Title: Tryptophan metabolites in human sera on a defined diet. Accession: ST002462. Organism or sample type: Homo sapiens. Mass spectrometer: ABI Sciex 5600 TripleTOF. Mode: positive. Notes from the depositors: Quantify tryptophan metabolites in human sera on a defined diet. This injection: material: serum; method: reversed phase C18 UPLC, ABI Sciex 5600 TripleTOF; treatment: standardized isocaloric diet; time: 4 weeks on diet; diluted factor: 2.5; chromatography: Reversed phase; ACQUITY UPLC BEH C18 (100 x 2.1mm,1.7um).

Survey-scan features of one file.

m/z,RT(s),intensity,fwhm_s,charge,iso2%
337.292,780,3.8e2,18,-,-
399.309,780,3.7e2,28,-,-
183.155,780,2.8e2,14,-,-
150.142,780,2.5e2,90,-,-
421.319,780,2.0e2,14,-,-
177.144,780,2.0e2,18,-,-
367.378,780,1.2e2,21,-,-
123.127,780,1.0e2,18,-,-
195.158,782,7.9e2,18,-,-
295.221,782,5.6e2,9,-,-
415.314,782,5.4e2,14,-,-
221.213,782,5.3e2,9,-,-
203.200,782,3.6e2,11,-,-
356.333,782,2.9e2,30,-,-
227.187,782,2.5e2,12,-,-
280.294,782,2.4e2,21,-,-
463.398,782,2.2e2,14,-,-
312.288,782,1.5e2,14,-,-
363.260,782,1.4e2,25,-,-
261.210,782,1.4e2,16,-,-
254.275,784,7.7e2,25,-,-
159.153,784,7.2e2,21,-,-
397.379,784,3.1e2,48,-,-
412.824,784,2.2e2,83,-,-
314.304,787,6.6e2,23,-,-
296.291,787,6.0e2,21,-,-
291.189,787,5.8e2,11,-,-
404.318,787,3.5e2,18,-,-
365.273,787,2.3e2,16,-,-
384.368,787,2.2e2,51,-,-
391.378,787,2.2e2,69,-,-
251.226,787,1.9e2,51,-,-
275.192,787,1.8e2,14,-,-
311.256,787,1.8e2,18,-,-
239.262,787,9.9e1,25,-,-
249.210,789,7.8e2,14,-,-
334.348,789,7.0e2,21,1,-
478.385,789,6.9e2,25,-,-
491.358,789,5.8e2,14,2,-
294.274,789,5.3e2,34,-,-
444.848,789,4.6e2,16,-,-
425.816,789,3.4e2,16,-,-
422.835,789,3.3e2,11,-,-
469.845,789,3.3e2,11,-,-
400.819,789,3.3e2,11,-,-
447.830,789,3.2e2,14,-,-
335.258,789,3.0e2,37,-,-
436.390,789,2.9e2,32,-,-
466.865,789,2.4e2,25,-,-
488.881,789,2.2e2,18,-,-
377.312,789,2.2e2,18,-,-
436.834,789,2.0e2,28,-,-
355.147,789,1.1e2,37,-,-
353.234,791,6.6e2,16,-,-
282.276,791,3.0e2,11,-,-
322.270,791,2.6e2,18,-,-
445.419,791,2.6e2,46,-,-
243.185,794,5.7e2,11,-,-
186.204,794,4.2e2,9,-,-
381.782,794,4.1e2,11,-,-
398.808,794,3.9e2,71,-,-
363.338,794,2.5e2,9,-,-
267.224,794,2.4e2,21,-,-
277.208,794,2.0e2,37,-,-
269.242,794,1.6e2,14,-,-
417.298,796,4.3e2,7,-,-
351.255,796,3.2e2,85,-,-
282.309,796,2.3e2,39,-,-
395.251,796,1.5e2,18,-,-
460.333,796,1.4e2,9,-,-
241.278,796,9.7e1,55,-,-
239.189,798,6.3e2,14,-,-
332.245,798,3.2e2,25,-,-
125.106,798,3.1e2,23,-,-
126.971,798,1.5e2,34,-,-
450.348,800,6.6e2,9,-,-
278.278,800,4.5e2,16,-,-
307.224,800,3.3e2,25,-,-
358.262,800,3.0e2,16,-,-
309.240,800,2.9e2,37,-,-
310.236,800,2.8e2,14,-,-
255.224,800,2.4e2,18,-,-
365.235,800,2.3e2,14,-,-
411.374,800,2.3e2,44,-,-
299.327,800,2.3e2,48,-,-
407.290,800,1.8e2,23,-,-
467.427,800,1.6e2,16,-,-
425.836,800,1.2e2,14,-,-
271.291,803,6.0e2,28,-,-
186.167,803,3.3e2,23,-,-
487.880,803,3.2e2,18,-,-
449.379,803,2.0e2,14,-,-
400.320,805,6.9e2,7,-,-
188.147,805,6.3e2,16,-,-
281.278,805,6.1e2,32,-,-
255.260,805,4.5e2,16,-,-
200.185,805,3.6e2,14,-,-
109.110,805,3.2e2,46,-,-
230.199,805,3.1e2,16,-,-
142.135,805,2.7e2,28,-,-
241.205,805,2.6e2,41,-,-
467.361,805,2.3e2,16,-,-
198.169,805,2.3e2,9,-,-
321.242,805,2.1e2,34,-,-
329.280,805,2.0e2,16,-,-
350.292,805,1.4e2,21,-,-
363.255,805,1.3e2,14,-,-
305.243,805,1.2e2,30,-,-
407.826,807,7.4e2,9,-,-
392.332,807,6.4e2,74,-,-
483.354,807,5.3e2,18,-,-
421.828,807,5.1e2,11,-,-
399.814,807,4.9e2,14,-,-
194.135,807,4.5e2,23,-,-
394.301,807,4.1e2,23,-,-
253.243,807,2.3e2,23,-,-
375.267,807,2.2e2,14,-,-
210.131,807,2.0e2,25,-,-
291.227,807,1.7e2,32,-,-
325.280,807,1.7e2,28,-,-
390.816,807,1.4e2,57,-,-
383.342,810,7.2e2,25,-,-
334.272,810,5.3e2,11,-,-
393.341,810,3.9e2,25,-,-
159.153,810,3.3e2,11,-,-
414.279,810,3.1e2,11,-,-
466.369,810,2.8e2,14,-,-
396.282,810,2.6e2,14,-,-
363.223,810,2.3e2,28,-,-
405.312,810,2.2e2,51,-,-
199.189,810,2.2e2,32,-,-
312.288,810,1.8e2,30,-,-
339.218,810,1.6e2,21,-,-
350.337,810,1.4e2,16,-,-
418.297,810,1.4e2,11,-,-
239.226,810,1.3e2,21,-,-
407.322,810,1.3e2,37,-,-
413.186,812,7.3e2,9,-,-
367.252,812,4.9e2,21,-,-
211.133,812,4.8e2,7,-,-
251.190,812,4.1e2,12,-,-
289.284,812,3.8e2,14,-,-
416.330,812,3.0e2,9,-,-
337.273,812,2.5e2,30,-,-
327.255,812,2.2e2,16,-,-
366.273,814,7.4e2,12,-,-
316.257,814,6.5e2,9,-,-
453.300,814,4.2e2,9,-,-
475.345,814,3.5e2,9,-,-
419.363,814,3.5e2,44,-,-
447.326,814,3.1e2,16,-,-
447.433,814,2.8e2,21,-,-
149.147,814,2.7e2,14,-,-
471.394,814,2.6e2,21,-,-
463.360,814,2.2e2,21,-,-
323.256,814,1.9e2,32,-,-
409.302,814,1.8e2,16,-,-
347.257,814,1.7e2,16,-,-
245.252,814,1.6e2,18,-,-
113.142,814,1.2e2,57,-,-
368.229,817,2.4e2,41,-,-
61.043,817,1.9e2,37,-,-
387.283,817,1.7e2,25,-,-
494.886,819,6.8e2,11,-,-
339.253,819,6.2e2,9,-,-
449.342,819,6.1e2,9,-,-
491.907,819,5.2e2,7,2,-
434.373,819,3.3e2,11,-,-
361.315,819,2.9e2,18,-,-
269.239,819,2.6e2,11,-,-
351.280,819,2.5e2,14,-,-
405.381,819,2.3e2,11,-,-
255.221,819,2.1e2,16,-,-
371.204,819,1.9e2,37,-,-
372.403,819,1.8e2,53,-,-
195.157,819,1.7e2,28,-,-
299.293,819,1.6e2,11,-,-
291.680,821,7.0e2,9,-,-
469.890,821,4.1e2,14,2,-
337.310,821,3.1e2,16,-,-
469.346,821,1.2e2,16,-,-
193.178,823,8.0e2,14,-,-
318.275,823,7.6e2,9,1,-
334.348,823,6.9e2,14,-,-
209.175,823,6.6e2,11,-,-
222.204,823,5.7e2,9,-,-
227.188,823,5.6e2,14,-,-
198.205,823,5.0e2,9,-,-
249.198,823,4.6e2,11,-,-
175.165,823,4.2e2,9,-,-
191.162,823,4.1e2,14,-,-
208.191,823,3.8e2,11,-,-
263.265,823,3.8e2,41,-,-
417.346,823,3.6e2,16,2,-
447.874,823,3.2e2,11,-,-
261.176,823,3.2e2,51,-,-
163.163,823,3.0e2,18,-,-
203.186,823,3.0e2,41,-,-
181.176,823,2.9e2,11,-,-
416.840,823,2.3e2,21,-,-
349.225,823,2.2e2,44,-,-
145.135,823,2.2e2,44,-,-
230.199,823,2.0e2,11,-,-
179.161,823,1.7e2,28,-,-
161.147,823,1.6e2,46,-,-
339.322,823,1.6e2,23,-,-
341.343,823,1.6e2,16,-,-
457.397,823,1.5e2,18,-,-
358.345,823,1.4e2,55,-,-
385.800,823,1.3e2,25,-,-
356.333,823,1.2e2,32,-,-
234.116,823,1.0e2,14,-,-
414.834,826,6.6e2,16,-,-
173.150,826,4.2e2,14,-,-
425.857,826,3.9e2,9,-,-
418.316,826,3.2e2,16,-,-
295.296,826,2.8e2,25,-,-
198.170,826,1.9e2,32,-,-
237.209,826,1.8e2,18,-,-
121.111,826,1.3e2,32,-,-
393.252,826,1.2e2,14,-,-
81.076,826,1.2e2,32,-,-
137.109,826,8.6e1,18,-,-
406.320,828,7.5e2,21,1,-
217.203,828,2.0e2,51,-,-
329.302,828,8.2e1,21,-,-
395.298,830,7.5e2,21,-,-
373.315,830,2.2e2,34,-,-
104.115,830,2.0e2,28,-,-
467.412,833,7.8e2,12,-,-
194.135,833,7.7e2,18,-,-
474.367,833,7.1e2,21,-,-
353.271,833,6.4e2,12,-,-
437.422,833,4.6e2,11,-,-
170.134,833,4.5e2,16,-,-
255.259,833,4.3e2,9,-,-
153.105,833,4.0e2,12,-,-
384.305,833,3.5e2,12,-,-
484.440,833,3.5e2,7,-,-
485.377,833,3.4e2,14,-,-
392.818,833,3.0e2,16,-,-
345.316,833,2.4e2,23,-,-
449.348,833,2.1e2,18,-,-
265.244,833,2.1e2,30,-,-
337.267,833,2.0e2,21,-,-
135.092,833,1.9e2,23,-,-
467.316,833,1.6e2,14,-,-
415.832,833,1.1e2,14,-,-
115.121,833,1.0e2,51,-,-
270.223,833,8.8e1,23,-,-
471.347,835,7.4e2,14,3,-
411.817,835,6.1e2,55,-,-
307.296,835,6.1e2,14,-,-
456.667,835,5.1e2,12,3,-
284.289,835,4.9e2,7,-,-
484.372,835,4.6e2,12,3,-
486.023,835,4.6e2,9,3,-
52.021,835,4.4e2,80,-,-
385.348,835,3.0e2,37,-,-
189.167,835,2.4e2,23,-,-
499.046,835,2.4e2,18,-,-
470.360,835,2.2e2,12,-,-
419.322,835,1.9e2,12,-,-
53.847,835,8.1e1,37,-,-
498.914,837,6.9e2,12,-,-
293.241,837,6.1e2,14,-,-
318.276,837,6.1e2,11,-,-
335.257,837,5.1e2,9,-,-
282.310,837,3.6e2,18,-,-
240.124,837,2.8e2,12,-,-
455.017,837,2.3e2,9,-,-
363.228,837,1.7e2,11,-,-
359.335,837,1.5e2,18,-,-
261.235,837,1.3e2,30,-,-
425.336,840,5.6e2,18,-,-
476.899,840,5.2e2,11,2,-
441.991,840,4.7e2,9,-,-
188.147,840,4.5e2,11,-,-
440.338,840,2.9e2,11,-,-
305.191,840,2.9e2,23,-,-
351.266,840,2.8e2,9,-,-
236.193,840,2.4e2,30,-,-
427.648,840,1.8e2,9,-,-
263.218,840,1.6e2,21,-,-
389.309,840,1.3e2,23,-,-
221.175,840,1.1e2,23,-,-
357.320,842,7.6e2,7,-,-
479.317,842,6.6e2,14,-,-
279.263,842,5.7e2,21,-,-
457.413,842,5.6e2,11,-,-
327.288,842,4.7e2,7,-,-
454.883,842,4.7e2,9,-,-
485.411,842,3.3e2,16,-,-
453.359,842,3.0e2,18,-,-
203.184,842,2.9e2,16,-,-
313.308,842,2.5e2,18,-,-
411.387,842,2.1e2,39,-,-
305.271,842,2.0e2,30,-,-
421.379,842,1.8e2,23,-,-
443.333,842,1.7e2,16,-,-
243.236,842,1.5e2,87,-,-
283.294,842,1.4e2,9,-,-
131.118,842,9.2e1,25,-,-
443.859,844,7.6e2,9,2,-
55.044,844,4.9e2,41,-,-
253.244,844,2.9e2,11,-,-
483.382,844,2.1e2,11,-,-
445.331,844,1.9e2,14,-,-
419.367,846,4.3e2,28,-,-
350.270,846,2.5e2,28,-,-
447.432,846,2.0e2,25,-,-
441.383,846,1.4e2,23,-,-
276.664,849,5.8e2,14,-,-
459.300,851,3.5e2,23,-,-
421.841,853,7.1e2,9,2,-
487.384,853,3.9e2,21,-,-
490.697,853,3.4e2,14,3,-
410.848,853,2.3e2,9,-,-
454.014,853,1.4e2,14,-,-
147.129,853,9.2e1,25,-,-
281.279,856,7.8e2,9,-,-
447.397,856,6.3e2,9,-,-
461.339,856,4.5e2,9,3,-
393.340,856,4.2e2,25,-,-
476.018,856,4.2e2,18,-,-
440.408,856,3.9e2,16,-,-
399.305,856,3.3e2,21,-,-
399.827,856,2.9e2,21,-,-
474.357,856,2.8e2,14,-,-
474.699,856,2.3e2,14,-,-
351.291,856,1.7e2,25,-,-
250.203,856,1.3e2,14,-,-
221.173,856,1.1e2,9,-,-
495.351,856,1.1e2,16,-,-
420.367,856,9.6e1,11,-,-
391.401,858,6.2e2,16,1,-
214.202,858,5.3e2,18,-,-
446.663,858,4.6e2,9,3,-
423.314,858,3.0e2,18,-,-
423.819,858,2.7e2,76,-,-
403.820,858,2.2e2,11,2,-
236.188,858,1.9e2,18,-,-
334.283,858,1.8e2,21,-,-
257.201,858,1.8e2,46,-,-
123.109,858,1.6e2,28,-,-
339.305,858,1.5e2,14,-,-
118.132,858,1.2e2,23,-,-
130.061,858,1.2e2,106,-,-
126.972,858,1.2e2,69,-,-
199.114,858,8.0e1,28,-,-
477.375,860,7.8e2,21,-,-
303.265,860,6.7e2,14,-,-
91.061,860,3.8e2,14,-,-
393.266,860,3.4e2,25,-,-
338.268,860,3.1e2,28,-,-
483.907,860,2.9e2,14,-,-
337.274,860,2.4e2,25,-,-
383.336,860,2.4e2,12,-,-
409.414,860,1.9e2,16,-,-
492.923,860,1.2e2,14,-,-
361.209,860,1.2e2,14,-,-
283.430,863,5.7e2,14,-,-
200.185,863,3.9e2,14,-,-
395.285,863,3.6e2,9,-,-
369.297,863,1.8e2,14,-,-
170.134,863,1.4e2,18,-,-
371.231,865,5.7e2,11,-,-
353.219,865,4.0e2,11,-,-
265.280,865,1.0e2,18,-,-
263.265,867,6.2e2,21,1,-
339.339,867,3.6e2,9,-,-
245.251,867,2.8e2,14,-,-
493.716,867,1.8e2,14,3,-
53.847,867,8.7e1,51,-,-
450.346,869,4.7e2,11,-,-
464.871,869,4.3e2,14,-,-
403.314,869,4.1e2,18,-,-
317.282,869,3.9e2,16,-,-
402.820,869,3.0e2,11,-,-
471.376,869,2.6e2,21,-,-
358.278,869,2.6e2,14,-,-
461.376,869,2.6e2,25,-,-
485.382,869,2.6e2,25,-,-
492.421,869,2.3e2,14,-,-
495.701,869,2.2e2,14,-,-
199.189,869,2.2e2,18,-,-
173.169,869,2.0e2,23,-,-
291.261,869,1.9e2,16,-,-
263.261,869,1.9e2,18,-,-
167.050,869,1.1e2,51,-,-
171.118,869,8.7e1,23,-,-
149.109,869,7.3e1,23,-,-
445.346,872,7.4e2,7,-,-
279.188,872,6.0e2,14,-,-
450.867,872,4.5e2,11,-,-
172.150,872,3.5e2,30,-,-
453.374,872,3.4e2,23,-,-
194.134,872,2.4e2,16,-,-
104.115,872,2.3e2,14,-,-
348.325,872,1.3e2,16,-,-
